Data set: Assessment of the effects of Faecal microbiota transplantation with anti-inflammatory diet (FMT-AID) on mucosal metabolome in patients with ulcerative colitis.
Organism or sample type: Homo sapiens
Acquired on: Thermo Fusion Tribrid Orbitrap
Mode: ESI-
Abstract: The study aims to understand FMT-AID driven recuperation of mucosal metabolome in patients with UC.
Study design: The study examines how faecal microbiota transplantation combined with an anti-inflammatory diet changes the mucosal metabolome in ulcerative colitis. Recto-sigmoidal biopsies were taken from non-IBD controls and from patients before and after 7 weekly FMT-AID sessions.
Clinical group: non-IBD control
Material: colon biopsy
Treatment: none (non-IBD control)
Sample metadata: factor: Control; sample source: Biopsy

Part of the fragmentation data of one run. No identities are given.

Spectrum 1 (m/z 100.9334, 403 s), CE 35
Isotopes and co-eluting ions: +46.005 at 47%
strong (>30%): 65.7730 67.0270 73.4859 77.5203 97.7725

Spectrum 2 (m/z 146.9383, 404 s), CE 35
strong (>30%): 61.9878
medium (5-30%): 102.9315
weak (<5%): 53.0299 100.9327 102.9368 102.9480

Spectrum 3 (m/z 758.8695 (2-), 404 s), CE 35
strong (>30%): 128.0345 256.1291 758.8648
medium (5-30%): 127.0503 145.0972 184.1081 212.1396 663.3268 691.8375 734.8522 736.8503 749.8618
weak (<5%): 53.8499 81.4358 84.3178 93.2045 98.0242 124.0395 126.1239 151.6655 173.4639 173.4711 199.0421 219.5924 238.0821 266.8208 347.4762 559.0114 563.2687 685.3414 1043.9056 1186.7317 1289.2761

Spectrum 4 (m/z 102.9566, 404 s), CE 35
strong (>30%): 50.8464 61.8097 82.3830 96.5638

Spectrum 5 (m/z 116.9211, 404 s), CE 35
strong (>30%): 99.9251
weak (<5%): 100.9253

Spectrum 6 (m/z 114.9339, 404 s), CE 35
strong (>30%): 97.9307 114.9333
medium (5-30%): 51.0616 77.9626

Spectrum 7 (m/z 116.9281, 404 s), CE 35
strong (>30%): 99.9251 116.9277
weak (<5%): 100.9253

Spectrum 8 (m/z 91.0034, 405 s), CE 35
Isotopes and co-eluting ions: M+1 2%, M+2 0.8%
strong (>30%): 50.9608 54.5202 59.1965 59.7406 60.1394 60.6826 65.3359 72.8001 74.8027

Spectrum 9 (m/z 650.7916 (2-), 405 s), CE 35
strong (>30%): 650.7880
medium (5-30%): 115.0505 128.0345 145.0607 145.0972 181.0971 212.1394 256.1290 339.1659 641.7828
weak (<5%): 71.3088 72.3090 73.0400 78.9583 96.0083 97.0399 113.0714 127.0503 134.0463 173.4668 180.1021 201.0690 211.0001 224.1395 225.0867 241.1180 277.1659 295.1762 298.0859 407.6679 485.2331 568.7465 577.7526 632.7781 642.2858 798.3336

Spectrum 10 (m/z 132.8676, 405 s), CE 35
strong (>30%): 100.9329 115.9199 132.8670
medium (5-30%): 78.9584 96.9687 99.9250 102.9313
weak (<5%): 58.0199 77.0462 115.0029

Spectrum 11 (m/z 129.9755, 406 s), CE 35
strong (>30%): 61.9878
medium (5-30%): 53.0109 88.0395 112.8534 121.0623

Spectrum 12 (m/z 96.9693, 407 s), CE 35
strong (>30%): 78.9584 79.9567

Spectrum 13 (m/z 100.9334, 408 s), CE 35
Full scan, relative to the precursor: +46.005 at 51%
strong (>30%): 56.8170 62.1807 69.1685 70.2570 73.5673 79.0752 86.8646 91.5549

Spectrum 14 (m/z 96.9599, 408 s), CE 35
strong (>30%): 78.9584 79.9567 96.9594

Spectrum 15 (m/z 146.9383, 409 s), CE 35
strong (>30%): 61.9878
medium (5-30%): 102.9312 102.9480
weak (<5%): 58.9039 63.0075 63.8897 72.1068 75.0643 77.0313 89.0236 100.9325 102.9371

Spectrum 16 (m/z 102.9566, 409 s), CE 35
strong (>30%): 50.3508 51.0729 57.1464 59.4481 60.1927 61.6509 62.3963 68.7284 72.4448 73.5687 77.1662

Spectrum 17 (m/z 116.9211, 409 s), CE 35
strong (>30%): 99.9251
weak (<5%): 100.9253

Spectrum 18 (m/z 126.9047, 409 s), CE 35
strong (>30%): 126.9042
medium (5-30%): 55.0103 57.2282 58.6843 62.2070 64.6110 87.3270

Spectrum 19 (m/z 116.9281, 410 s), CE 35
strong (>30%): 99.9251 116.9278
weak (<5%): 100.9253

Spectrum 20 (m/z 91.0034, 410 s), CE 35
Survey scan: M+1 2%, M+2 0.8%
strong (>30%): 50.9116 53.6403 56.4636 57.7161 57.8215 58.3612 59.0091 61.6738 71.1446 72.8500 73.7488 74.2216

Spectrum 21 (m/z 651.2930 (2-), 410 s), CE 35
strong (>30%): 96.9690 115.0505 128.0345 651.2892
medium (5-30%): 73.0401 78.9585 96.0083 97.0402 113.0711 134.0463 145.0607 145.0971 173.4656 180.1017 181.0970 211.0000 212.1392 256.1287 322.0434 339.1655 346.0529 641.7828 642.2841 1021.3598
weak (<5%): 62.7404 72.6336 78.5401 79.8104 229.4440 273.7256 307.9453 328.0436 353.0821 452.1018 509.6382 616.2384

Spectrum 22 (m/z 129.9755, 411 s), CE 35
strong (>30%): 61.9878
medium (5-30%): 51.4070 53.2507 58.1289 71.7172 73.3776 88.0396 91.1965 92.3817 103.5760

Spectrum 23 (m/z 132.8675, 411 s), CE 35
strong (>30%): 100.9329 115.9199 132.8670
medium (5-30%): 78.9583 96.9687 99.9250 102.9312
weak (<5%): 71.0133 87.1132 107.9925 115.0026

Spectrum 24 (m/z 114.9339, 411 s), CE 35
strong (>30%): 97.9307 114.9333
medium (5-30%): 52.0028 100.8976

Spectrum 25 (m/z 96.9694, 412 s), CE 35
strong (>30%): 78.9584 79.9567

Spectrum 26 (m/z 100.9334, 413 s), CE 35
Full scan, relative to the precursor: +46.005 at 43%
strong (>30%): 53.0874 57.0311 58.1187 61.6868

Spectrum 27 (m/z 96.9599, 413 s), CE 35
strong (>30%): 78.9584 79.9567 96.9594

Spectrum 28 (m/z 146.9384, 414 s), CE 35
strong (>30%): 61.9878
medium (5-30%): 100.9328 102.9314 102.9480
weak (<5%): 63.9841 70.0051 89.0237 95.9463 96.1109 100.9252 102.9372 108.9862

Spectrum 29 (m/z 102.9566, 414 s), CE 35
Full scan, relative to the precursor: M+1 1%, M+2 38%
strong (>30%): 51.0729 51.1093 53.8634 57.8134 61.8212 67.1179 73.0679 78.5945 85.1759 88.0658

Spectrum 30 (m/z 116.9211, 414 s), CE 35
strong (>30%): 99.9251
weak (<5%): 73.0289 100.9252
